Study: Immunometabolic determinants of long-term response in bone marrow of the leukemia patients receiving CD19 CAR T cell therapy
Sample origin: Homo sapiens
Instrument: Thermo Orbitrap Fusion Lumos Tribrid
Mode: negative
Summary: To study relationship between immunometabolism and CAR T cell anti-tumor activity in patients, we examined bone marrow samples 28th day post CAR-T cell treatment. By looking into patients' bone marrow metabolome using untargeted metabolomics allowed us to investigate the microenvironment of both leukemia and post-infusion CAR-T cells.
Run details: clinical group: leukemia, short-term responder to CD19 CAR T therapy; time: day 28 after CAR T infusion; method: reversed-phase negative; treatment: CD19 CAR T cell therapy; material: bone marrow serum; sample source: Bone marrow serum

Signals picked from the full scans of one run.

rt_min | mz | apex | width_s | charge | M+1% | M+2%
11.32 | 599.0354 | 5.8e5 | 25 | - | - | -
11.32 | 523.0404 | 5.8e5 | 47 | - | - | -
11.32 | 255.0261 | 5.5e5 | 22 | - | - | -
11.32 | 499.0406 | 5.5e5 | 35 | - | - | -
11.32 | 235.0000 | 5.3e5 | 45 | - | - | -
11.32 | 433.0301 | 5.2e5 | 49 | - | - | -
11.32 | 191.0135 | 5.1e5 | 18 | - | - | -
11.32 | 591.0283 | 4.9e5 | 16 | - | - | -
11.32 | 210.9996 | 4.7e5 | 15 | - | - | -
11.32 | 482.9899 | 4.6e5 | 10 | - | - | -
11.32 | 581.0448 | 4.5e5 | 10 | - | - | -
11.32 | 128.9967 | 4.4e5 | 13 | - | - | -
11.32 | 190.9936 | 4.4e5 | 15 | - | - | -
11.32 | 572.9988 | 4.3e5 | 4 | - | - | -
11.32 | 285.0164 | 4.2e5 | 11 | - | - | -
11.33 | 419.0329 | 1.3e6 | 59 | - | - | -
11.33 | 393.0173 | 8.6e5 | 61 | - | - | -
11.33 | 313.0098 | 6.7e5 | 54 | - | - | -
11.33 | 465.0550 | 5.7e5 | 51 | - | - | -
11.33 | 131.0350 | 5.5e5 | 37 | - | - | -
11.33 | 159.0074 | 5.3e5 | 98 | - | - | -
11.33 | 205.0092 | 4.6e5 | 14 | - | - | -
11.33 | 366.9832 | 4.4e5 | 14 | - | - | -
11.33 | 423.0276 | 4.3e5 | 15 | - | - | -
11.33 | 164.9969 | 4.2e5 | 15 | - | - | -
11.33 | 402.9842 | 4.1e5 | 15 | - | - | -
11.33 | 200.9979 | 4.0e5 | 12 | - | - | -
11.33 | 319.0387 | 3.2e5 | 6 | - | - | -
11.34 | 281.0026 | 7.7e5 | 64 | - | - | -
11.34 | 319.0192 | 5.1e5 | 44 | - | - | -
11.34 | 521.0438 | 4.4e5 | 16 | - | - | -
11.34 | 583.0020 | 4.3e5 | 26 | - | - | -
11.35 | 445.0119 | 1.2e6 | 49 | - | - | -
11.35 | 561.0372 | 1.0e6 | 55 | - | - | -
11.35 | 409.0120 | 7.7e5 | 48 | - | - | -
11.35 | 403.3583 | 5.8e5 | 2 | - | - | -
11.35 | 675.0467 | 5.1e5 | 5 | - | - | -
11.35 | 625.0503 | 5.0e5 | 50 | - | - | -
11.35 | 492.9933 | 4.4e5 | 6 | - | - | -
11.35 | 565.0313 | 4.2e5 | 5 | - | - | -
11.35 | 328.9856 | 4.2e5 | 15 | - | - | -
11.36 | 417.0173 | 1.2e6 | 76 | - | - | -
11.36 | 413.0246 | 1.2e6 | 28 | - | - | -
11.36 | 561.4142 | 1.0e6 | 3 | - | - | -
11.36 | 523.0223 | 9.9e5 | 27 | - | - | -
11.36 | 435.0274 | 9.5e5 | 120 | - | - | -
11.36 | 473.0251 | 7.6e5 | 42 | - | - | -
11.36 | 505.0320 | 7.5e5 | 25 | - | - | -
11.36 | 359.0136 | 7.3e5 | 53 | - | - | -
11.36 | 577.0115 | 7.0e5 | 36 | - | - | -
11.36 | 513.0367 | 6.3e5 | 49 | - | - | -
11.36 | 245.0035 | 5.8e5 | 51 | - | - | -
11.36 | 589.4475 | 5.5e5 | 17 | - | - | -
11.36 | 551.0157 | 5.2e5 | 21 | - | - | -
11.36 | 459.0473 | 5.1e5 | 8 | - | - | -
11.36 | 265.0102 | 4.8e5 | 35 | - | - | -
11.36 | 449.0435 | 4.3e5 | 23 | - | - | -
11.36 | 560.9992 | 3.9e5 | 18 | - | - | -
11.37 | 489.3577 | 1.1e6 | 5 | - | - | -
11.37 | 475.0216 | 9.3e5 | 63 | - | - | -
11.37 | 305.0230 | 8.9e5 | 50 | - | - | -
11.37 | 559.0413 | 8.2e5 | 29 | - | - | -
11.37 | 451.3795 | 7.1e5 | 2 | - | - | -
11.37 | 229.1081 | 6.6e5 | 6 | - | - | -
11.37 | 259.1186 | 4.8e5 | 6 | - | - | -
11.38 | 308.9979 | 1.3e6 | 58 | - | - | -
11.38 | 397.0111 | 1.2e6 | 52 | - | - | -
11.38 | 334.9949 | 1.1e6 | 137 | - | - | -
11.38 | 445.0313 | 1.0e6 | 39 | - | - | -
11.38 | 345.0158 | 9.4e5 | 53 | - | - | -
11.38 | 302.9880 | 9.4e5 | 140 | - | - | -
11.38 | 461.0247 | 9.3e5 | 39 | - | - | -
11.38 | 573.0194 | 8.5e5 | 25 | - | - | -
11.38 | 273.1342 | 8.5e5 | 9 | - | - | -
11.38 | 152.9969 | 8.5e5 | 33 | - | - | -
11.38 | 248.9022 | 8.2e5 | 12 | - | - | -
11.38 | 481.0303 | 8.2e5 | 49 | - | - | -
11.38 | 231.0874 | 8.1e5 | 7 | - | - | -
11.38 | 439.0210 | 7.8e5 | 29 | - | - | -
11.38 | 463.0399 | 7.7e5 | 36 | - | - | -
11.38 | 363.0269 | 7.6e5 | 27 | - | - | -
11.38 | 441.0186 | 7.6e5 | 51 | - | - | -
11.38 | 541.0311 | 7.4e5 | 47 | - | - | -
11.38 | 543.0284 | 7.3e5 | 35 | - | - | -
11.38 | 539.0347 | 7.3e5 | 38 | - | - | -
11.38 | 491.0339 | 7.1e5 | 50 | - | - | -
11.38 | 223.0198 | 6.8e5 | 47 | - | - | -
11.38 | 102.9320 | 6.8e5 | 11 | - | - | -
11.38 | 146.9875 | 6.6e5 | 33 | - | - | -
11.38 | 493.0311 | 6.5e5 | 41 | - | - | -
11.38 | 257.1030 | 6.5e5 | 6 | - | - | -
11.38 | 187.0612 | 6.3e5 | 11 | - | - | -
11.38 | 427.0405 | 6.3e5 | 12 | - | - | -
11.38 | 293.0034 | 6.2e5 | 53 | - | - | -
11.38 | 533.0250 | 6.0e5 | 18 | - | - | -
11.38 | 571.0221 | 5.9e5 | 37 | - | - | -
11.38 | 391.0204 | 5.8e5 | 57 | - | - | -
11.38 | 621.0387 | 5.8e5 | 21 | - | - | -
11.38 | 599.0153 | 5.8e5 | 8 | - | - | -
11.38 | 571.0412 | 5.7e5 | 22 | - | - | -
11.38 | 541.0508 | 5.5e5 | 11 | - | - | -
11.38 | 575.0535 | 5.2e5 | 16 | - | - | -
11.38 | 159.0663 | 5.1e5 | 11 | - | - | -
11.38 | 613.0127 | 4.5e5 | 9 | - | - | -
11.38 | 389.0225 | 4.5e5 | 123 | - | - | -
11.38 | 317.0231 | 4.3e5 | 13 | - | - | -
11.39 | 411.0086 | 1.0e6 | 54 | - | - | -
11.39 | 511.0401 | 8.8e5 | 88 | - | - | -
11.39 | 342.9828 | 5.0e5 | 19 | - | - | -
11.41 | 349.0110 | 1.0e6 | 52 | - | - | -
11.41 | 136.8917 | 9.0e5 | 8 | - | - | -
11.41 | 537.0385 | 6.4e5 | 12 | - | - | -
11.41 | 493.0496 | 6.1e5 | 44 | - | - | -
11.41 | 609.4739 | 6.1e5 | 8 | - | - | -
11.41 | 525.0560 | 4.9e5 | 14 | - | - | -
11.41 | 553.0322 | 4.8e5 | 17 | - | - | -
11.41 | 421.0300 | 3.8e5 | 5 | - | - | -
11.42 | 113.9262 | 8.3e5 | 13 | - | - | -
11.42 | 567.4628 | 8.0e5 | 5 | - | - | -
11.42 | 128.9285 | 6.8e5 | 14 | - | - | -
11.42 | 243.0874 | 6.4e5 | 6 | - | - | -
11.42 | 197.0031 | 5.6e5 | 52 | - | - | -
11.42 | 232.9844 | 5.5e5 | 27 | - | - | -
11.42 | 503.0345 | 5.2e5 | 33 | - | - | -
11.42 | 257.1394 | 5.2e5 | 5 | - | - | -
11.42 | 453.3952 | 4.6e5 | 2 | - | - | -
11.42 | 581.0448 | 4.1e5 | 19 | - | - | -
11.42 | 315.0271 | 3.8e5 | 8 | - | - | -
11.43 | 325.1846 | 1.1e6 | 4 | - | - | -
11.43 | 400.1481 | 1.1e6 | 4 | - | - | -
11.43 | 429.0179 | 9.1e5 | 54 | - | - | -
11.43 | 287.1136 | 9.1e5 | 8 | - | - | -
11.43 | 273.0979 | 7.8e5 | 8 | - | - | -
11.43 | 259.0822 | 7.6e5 | 9 | - | - | -
11.43 | 329.1607 | 7.3e5 | 6 | - | - | -
11.43 | 555.0290 | 7.3e5 | 22 | - | - | -
11.43 | 395.0335 | 7.2e5 | 25 | - | - | -
11.43 | 271.2278 | 7.2e5 | 8 | - | - | -
11.43 | 520.4088 | 6.7e5 | 10 | - | - | -
11.43 | 142.9290 | 6.6e5 | 16 | - | - | -
11.43 | 343.1400 | 6.6e5 | 6 | - | - | -
11.43 | 605.0266 | 6.3e5 | 24 | - | - | -
11.43 | 311.1688 | 6.3e5 | 2 | - | - | -
11.43 | 130.9290 | 5.8e5 | 12 | - | - | -
11.43 | 301.1295 | 5.7e5 | 5 | - | - | -
11.43 | 189.0405 | 5.5e5 | 6 | - | - | -
11.43 | 455.0344 | 5.3e5 | 17 | - | - | -
11.43 | 579.0091 | 4.7e5 | 8 | - | - | -
11.43 | 515.0342 | 4.5e5 | 8 | - | - | -
11.43 | 521.0440 | 3.9e5 | 12 | - | - | -
11.44 | 495.0281 | 1.2e6 | 28 | - | - | -
11.44 | 459.0095 | 1.1e6 | 28 | - | - | -
11.44 | 527.0347 | 1.0e6 | 28 | - | - | -
11.44 | 521.4209 | 1.0e6 | 5 | - | - | -
11.44 | 449.0239 | 1.0e6 | 73 | - | - | -
11.44 | 491.0158 | 9.9e5 | 33 | - | - | -
11.44 | 499.0210 | 9.8e5 | 42 | - | - | -
11.44 | 483.0455 | 9.3e5 | 54 | - | - | -
11.44 | 561.4140 | 9.2e5 | 4 | - | - | -
11.44 | 498.2897 | 8.5e5 | 24 | - | - | -
11.44 | 477.0376 | 8.4e5 | 27 | - | - | -
11.44 | 425.0246 | 7.1e5 | 46 | - | - | -
11.44 | 331.0209 | 6.9e5 | 34 | - | - | -
11.44 | 609.0388 | 6.9e5 | 27 | - | - | -
11.44 | 509.0440 | 6.7e5 | 27 | - | - | -
11.44 | 461.0434 | 6.7e5 | 49 | - | - | -
11.44 | 587.0360 | 5.9e5 | 35 | - | - | -
11.44 | 469.3900 | 5.3e5 | 5 | - | - | -
11.44 | 645.0197 | 5.2e5 | 11 | - | - | -
11.44 | 591.0484 | 5.1e5 | 13 | - | - | -
11.44 | 518.3934 | 5.0e5 | 3 | - | - | -
11.44 | 271.1186 | 5.0e5 | 6 | - | - | -
11.44 | 547.0586 | 4.9e5 | 59 | - | - | -
11.44 | 470.9896 | 4.6e5 | 17 | - | - | -
11.44 | 412.9872 | 4.5e5 | 34 | - | - | -
11.44 | 639.0287 | 4.3e5 | 22 | - | - | -
11.44 | 205.0092 | 4.0e5 | 14 | - | - | -
11.45 | 443.0153 | 1.1e6 | 51 | - | - | -
11.45 | 324.9917 | 1.1e6 | 136 | - | - | -
11.45 | 370.9948 | 1.0e6 | 75 | - | - | -
11.45 | 509.0244 | 9.3e5 | 28 | - | - | -
11.45 | 365.0232 | 8.7e5 | 51 | - | - | -
11.45 | 467.0340 | 8.5e5 | 127 | - | - | -
11.45 | 457.0311 | 7.7e5 | 28 | - | - | -
11.45 | 589.0319 | 7.1e5 | 28 | - | - | -
11.45 | 310.9946 | 5.9e5 | 57 | - | - | -
11.45 | 443.0339 | 5.6e5 | 14 | - | - | -
11.45 | 525.0374 | 5.5e5 | 19 | - | - | -
11.45 | 235.0000 | 5.5e5 | 12 | - | - | -
11.45 | 229.0094 | 5.1e5 | 68 | - | - | -
11.45 | 524.9998 | 4.8e5 | 31 | - | - | -
11.45 | 475.0401 | 4.6e5 | 3 | - | - | -
11.45 | 492.9936 | 3.7e5 | 11 | - | - | -
11.45 | 441.0367 | 3.6e5 | 13 | - | - | -
11.46 | 354.9831 | 7.1e5 | 131 | - | - | -
11.47 | 344.9975 | 8.5e5 | 67 | - | - | -
11.47 | 322.9772 | 3.7e5 | 25 | - | - | -
11.48 | 365.0045 | 9.3e5 | 140 | - | - | -
11.48 | 191.0135 | 4.7e5 | 12 | - | - | -
11.48 | 131.0350 | 4.6e5 | 19 | - | - | -
11.48 | 210.9995 | 4.2e5 | 9 | - | - | -
11.48 | 659.0370 | 3.1e5 | 7 | - | - | -
11.49 | 209.0040 | 1.0e6 | 100 | - | - | -
11.49 | 255.0260 | 4.9e5 | 19 | - | - | -
11.49 | 228.9940 | 3.6e5 | 5 | - | - | -
11.50 | 288.9916 | 6.6e5 | 143 | - | - | -
11.50 | 127.0012 | 5.3e5 | 89 | - | - | -
11.50 | 253.0103 | 4.5e5 | 51 | - | - | -
11.50 | 233.0042 | 4.5e5 | 82 | - | - | -
11.50 | 435.3485 | 4.4e5 | 3 | - | - | -
11.50 | 221.0040 | 4.3e5 | 47 | - | - | -
11.50 | 224.9983 | 4.2e5 | 8 | - | - | -
11.50 | 531.0470 | 4.2e5 | 8 | - | - | -
11.50 | 328.9857 | 4.1e5 | 11 | - | - | -
11.50 | 173.0030 | 4.0e5 | 8 | - | - | -
11.50 | 128.9968 | 3.9e5 | 8 | - | - | -
11.50 | 330.9824 | 3.6e5 | 7 | - | - | -
11.50 | 159.0663 | 3.5e5 | 4 | - | - | -
11.50 | 307.0190 | 3.5e5 | 8 | - | - | -
11.50 | 294.9825 | 3.5e5 | 9 | - | - | -
11.51 | 314.9882 | 7.0e5 | 138 | - | - | -
11.51 | 242.9876 | 4.1e5 | 12 | - | - | -
11.52 | 258.9814 | 4.1e5 | 75 | - | - | -
11.52 | 263.0122 | 4.1e5 | 68 | - | - | -
11.52 | 742.5395 | 4.1e5 | 4 | - | - | -
11.52 | 356.9790 | 3.3e5 | 5 | - | - | -
11.53 | 540.9932 | 2.8e5 | 2 | - | - | -
11.58 | 581.2409 | 9.4e5 | 3 | - | - | -
11.58 | 1167.5195 | 9.4e5 | 3 | - | - | -
11.58 | 470.9898 | 3.1e5 | 2 | - | - | -
11.59 | 285.1244 | 5.8e5 | 2 | - | - | -
11.59 | 286.9761 | 4.9e5 | 19 | - | - | -
11.59 | 537.0383 | 3.3e5 | 16 | - | - | -
11.59 | 541.0509 | 2.9e5 | 4 | - | - | -
11.60 | 178.2961 | 5.1e5 | 8 | - | - | -
11.60 | 575.0353 | 3.1e5 | 3 | - | - | -
11.60 | 506.9899 | 2.7e5 | 8 | - | - | -
11.61 | 563.4316 | 7.5e5 | 2 | - | - | -
11.61 | 561.4142 | 6.2e5 | 4 | - | - | -
11.61 | 639.0288 | 2.8e5 | 5 | - | - | -
11.61 | 589.0131 | 2.7e5 | 5 | - | - | -
11.61 | 625.0127 | 2.7e5 | 12 | - | - | -
11.62 | 575.4680 | 1.2e6 | 6 | 1 | 43 | -
11.62 | 475.3790 | 7.4e5 | 5 | - | - | -
11.63 | 453.3952 | 1.0e6 | 4 | - | - | -
11.63 | 393.2777 | 7.9e5 | 2 | - | - | -
11.63 | 499.3794 | 6.4e5 | 2 | - | - | -
11.63 | 574.4558 | 5.3e5 | 3 | - | - | -
11.63 | 461.3640 | 4.9e5 | 2 | - | - | -
11.63 | 215.0924 | 4.6e5 | 6 | - | - | -
11.63 | 467.3744 | 4.3e5 | 4 | - | - | -
11.63 | 450.3676 | 3.8e5 | 5 | - | - | -
11.63 | 273.1342 | 3.4e5 | 2 | - | - | -
11.63 | 536.9996 | 3.0e5 | 8 | - | - | -
11.64 | 157.0507 | 4.1e5 | 25 | - | - | -
11.64 | 271.2278 | 3.8e5 | 3 | - | - | -
11.64 | 647.0155 | 3.1e5 | 9 | - | - | -
11.66 | 435.3484 | 6.6e5 | 6 | - | - | -
11.66 | 545.4211 | 5.1e5 | 5 | - | - | -
11.66 | 557.4574 | 5.1e5 | 4 | - | - | -
11.66 | 437.3637 | 4.1e5 | 4 | - | - | -
11.66 | 523.4364 | 3.8e5 | 3 | - | - | -
11.67 | 437.1619 | 6.5e5 | 13 | - | - | -
11.67 | 569.4777 | 5.7e5 | 3 | - | - | -
11.67 | 178.2969 | 4.8e5 | 4 | - | - | -
11.67 | 531.0467 | 3.3e5 | 5 | - | - | -
11.67 | 392.9804 | 2.7e5 | 4 | - | - | -
11.69 | 675.0459 | 3.9e5 | 4 | - | - | -
11.69 | 208.9844 | 2.9e5 | 12 | - | - | -
11.70 | 677.0268 | 2.7e5 | 8 | - | - | -
11.71 | 575.0354 | 2.7e5 | 3 | - | - | -
11.71 | 545.0438 | 2.7e5 | 9 | - | - | -
11.71 | 460.9872 | 2.4e5 | 2 | - | - | -
11.72 | 320.9795 | 2.7e5 | 4 | - | - | -
11.72 | 375.0260 | 2.5e5 | 9 | - | - | -
11.73 | 441.0367 | 2.6e5 | 7 | - | - | -
11.75 | 615.4612 | 1.0e6 | 19 | 1 | 39 | -
11.75 | 545.4214 | 6.1e5 | 3 | - | - | -
11.75 | 649.0321 | 2.7e5 | 4 | - | - | -
11.75 | 185.0030 | 2.4e5 | 3 | - | - | -
11.76 | 425.3642 | 1.1e6 | 5 | - | - | -
11.76 | 441.3953 | 8.8e5 | 3 | - | - | -
11.78 | 443.0336 | 2.5e5 | 9 | - | - | -
11.79 | 691.0424 | 2.8e5 | 5 | - | - | -
11.80 | 573.4525 | 1.0e6 | 15 | 1 | 46 | -
11.81 | 280.9844 | 7.5e5 | 57 | - | - | -
11.81 | 581.0448 | 2.7e5 | 5 | - | - | -
11.81 | 455.0339 | 2.2e5 | 5 | - | - | -
11.82 | 344.9798 | 5.2e5 | 69 | - | - | -
11.82 | 130.9290 | 2.6e5 | 4 | - | - | -
11.84 | 539.4319 | 6.9e5 | 6 | - | - | -
11.84 | 162.9824 | 2.7e5 | 4 | - | - | -
11.84 | 647.0157 | 3.8e5 | 3 | - | - | -
11.87 | 467.3744 | 5.6e5 | 4 | - | - | -
11.88 | 521.4212 | 1.1e6 | 18 | - | - | -
11.88 | 318.9825 | 7.0e5 | 77 | - | - | -
11.88 | 517.3883 | 5.3e5 | 5 | - | - | -
11.88 | 575.0537 | 3.9e5 | 7 | - | - | -
11.88 | 579.0089 | 3.8e5 | 8 | - | - | -
11.88 | 525.0374 | 3.6e5 | 21 | - | - | -
11.89 | 605.0266 | 4.1e5 | 9 | - | - | -
11.89 | 173.0031 | 4.0e5 | 59 | - | - | -
11.89 | 571.0413 | 3.6e5 | 11 | - | - | -
11.89 | 228.9939 | 2.9e5 | 7 | - | - | -
11.89 | 368.9805 | 2.8e5 | 13 | - | - | -
11.90 | 343.0003 | 9.1e5 | 111 | - | - | -
11.90 | 230.9881 | 5.4e5 | 43 | - | - | -
11.90 | 255.0062 | 5.3e5 | 77 | - | - | -
11.90 | 433.0299 | 4.2e5 | 43 | - | - | -
11.90 | 270.9813 | 4.1e5 | 59 | - | - | -
11.90 | 553.0319 | 4.0e5 | 28 | - | - | -
11.90 | 625.0504 | 3.9e5 | 4 | - | - | -
11.90 | 409.0299 | 3.9e5 | 43 | - | - | -
11.90 | 537.0383 | 3.6e5 | 5 | - | - | -
11.90 | 589.0129 | 3.2e5 | 12 | - | - | -
11.90 | 481.0497 | 2.9e5 | 6 | - | - | -
11.91 | 336.9920 | 1.0e6 | 134 | - | - | -
11.91 | 691.0423 | 4.3e5 | 10 | - | - | -
11.91 | 205.0092 | 4.0e5 | 59 | - | - | -
11.91 | 641.0454 | 3.9e5 | 6 | - | - | -
11.91 | 191.0136 | 3.6e5 | 49 | - | - | -
11.91 | 541.0509 | 3.5e5 | 5 | - | - | -
11.91 | 547.0587 | 3.3e5 | 37 | - | - | -
11.91 | 475.0401 | 2.6e5 | 8 | - | - | -
11.93 | 134.8946 | 9.3e5 | 4 | - | - | -
11.93 | 593.0058 | 4.3e5 | 8 | - | - | -
11.93 | 621.0386 | 4.0e5 | 8 | - | - | -
11.93 | 547.4369 | 3.8e5 | 18 | - | - | -
11.93 | 493.0497 | 3.7e5 | 5 | - | - | -
11.93 | 625.0126 | 3.3e5 | 11 | - | - | -
11.93 | 675.0453 | 3.3e5 | 5 | - | - | -
11.93 | 395.0331 | 3.2e5 | 16 | - | - | -
11.93 | 142.9290 | 3.0e5 | 25 | - | - | -
11.93 | 597.0562 | 3.0e5 | 4 | - | - | -
11.94 | 501.0362 | 1.2e6 | 129 | - | - | -
11.94 | 376.9857 | 1.2e6 | 66 | - | - | -
11.94 | 403.0017 | 1.1e6 | 134 | - | - | -
11.94 | 322.9941 | 1.1e6 | 142 | - | - | -
11.94 | 154.9926 | 5.2e5 | 111 | - | - | -
11.94 | 331.0203 | 3.9e5 | 43 | - | - | -
11.94 | 128.9285 | 3.7e5 | 28 | - | - | -
11.94 | 307.0189 | 3.7e5 | 31 | - | - | -
11.94 | 531.0469 | 3.6e5 | 19 | - | - | -
11.94 | 212.9976 | 3.6e5 | 35 | - | - | -
11.94 | 423.0268 | 3.5e5 | 14 | - | - | -
11.94 | 164.9969 | 3.5e5 | 59 | - | - | -
11.94 | 421.0295 | 3.4e5 | 41 | - | - | -
11.94 | 599.0154 | 3.3e5 | 30 | - | - | -
11.94 | 568.4664 | 3.3e5 | 7 | - | - | -
11.94 | 117.9190 | 3.3e5 | 4 | - | - | -
11.94 | 593.0251 | 3.1e5 | 7 | - | - | -
11.95 | 467.0145 | 1.2e6 | 124 | - | - | -
11.95 | 363.0067 | 1.1e6 | 129 | - | - | -
11.95 | 331.0006 | 1.0e6 | 77 | - | - | -
11.95 | 350.9889 | 9.7e5 | 111 | - | - | -
11.95 | 298.9942 | 8.1e5 | 136 | - | - | -
11.95 | 352.9861 | 8.0e5 | 110 | - | - | -
11.95 | 290.9878 | 6.5e5 | 134 | - | - | -
11.95 | 536.9996 | 4.2e5 | 14 | - | - | -
11.95 | 451.3796 | 4.0e5 | 15 | - | - | -
11.95 | 449.0435 | 3.7e5 | 25 | - | - | -
11.95 | 158.9875 | 3.5e5 | 12 | - | - | -
11.95 | 635.0164 | 3.3e5 | 9 | - | - | -
11.95 | 132.9907 | 3.3e5 | 40 | - | - | -
11.95 | 102.9320 | 2.9e5 | 7 | - | - | -
11.95 | 210.9997 | 4.3e5 | 77 | - | - | -
11.97 | 852.5751 | 3.4e5 | 28 | - | - | -
11.98 | 356.9792 | 4.0e5 | 46 | - | - | -
11.99 | 397.3688 | 8.8e5 | 3 | - | - | -
12.00 | 503.4108 | 3.9e5 | 12 | - | - | -
12.00 | 591.4631 | 3.6e5 | 4 | - | - | -
12.00 | 631.0418 | 3.5e5 | 4 | - | - | -
12.00 | 675.0463 | 3.0e5 | 10 | - | - | -
12.00 | 311.1688 | 2.8e5 | 7 | - | - | -
12.00 | 243.0062 | 2.7e5 | 5 | - | - | -
12.00 | 493.0498 | 2.6e5 | 7 | - | - | -
12.00 | 477.3954 | 2.5e5 | 4 | - | - | -
12.00 | 474.9838 | 2.2e5 | 5 | - | - | -
12.02 | 472.9866 | 2.4e5 | 5 | - | - | -
12.02 | 484.0121 | 2.3e5 | 7 | - | - | -
12.04 | 637.0341 | 2.8e5 | 10 | - | - | -
12.06 | 829.5795 | 2.7e5 | 11 | - | - | -
12.07 | 609.0182 | 3.1e5 | 6 | - | - | -
12.07 | 576.4716 | 2.6e5 | 8 | - | - | -
12.07 | 438.9837 | 2.6e5 | 7 | - | - | -
12.08 | 831.5951 | 3.0e5 | 12 | - | - | -
12.08 | 615.4612 | 2.6e5 | 5 | - | - | -
12.08 | 433.0485 | 2.4e5 | 4 | - | - | -
12.08 | 464.9808 | 2.3e5 | 7 | - | - | -
12.09 | 649.0322 | 3.0e5 | 11 | - | - | -
12.09 | 443.0335 | 2.8e5 | 22 | - | - | -
12.09 | 285.0164 | 2.7e5 | 15 | - | - | -
12.09 | 185.0031 | 2.6e5 | 18 | - | - | -
12.10 | 677.0265 | 4.1e5 | 10 | - | - | -
12.10 | 435.9581 | 4.1e5 | 6 | - | - | -
12.10 | 228.9939 | 2.9e5 | 5 | - | - | -
12.10 | 463.0399 | 2.8e5 | 16 | - | - | -
12.10 | 159.0663 | 2.8e5 | 5 | - | - | -
12.11 | 493.3900 | 6.7e5 | 4 | - | - | -
12.11 | 555.4419 | 4.0e5 | 6 | - | - | -
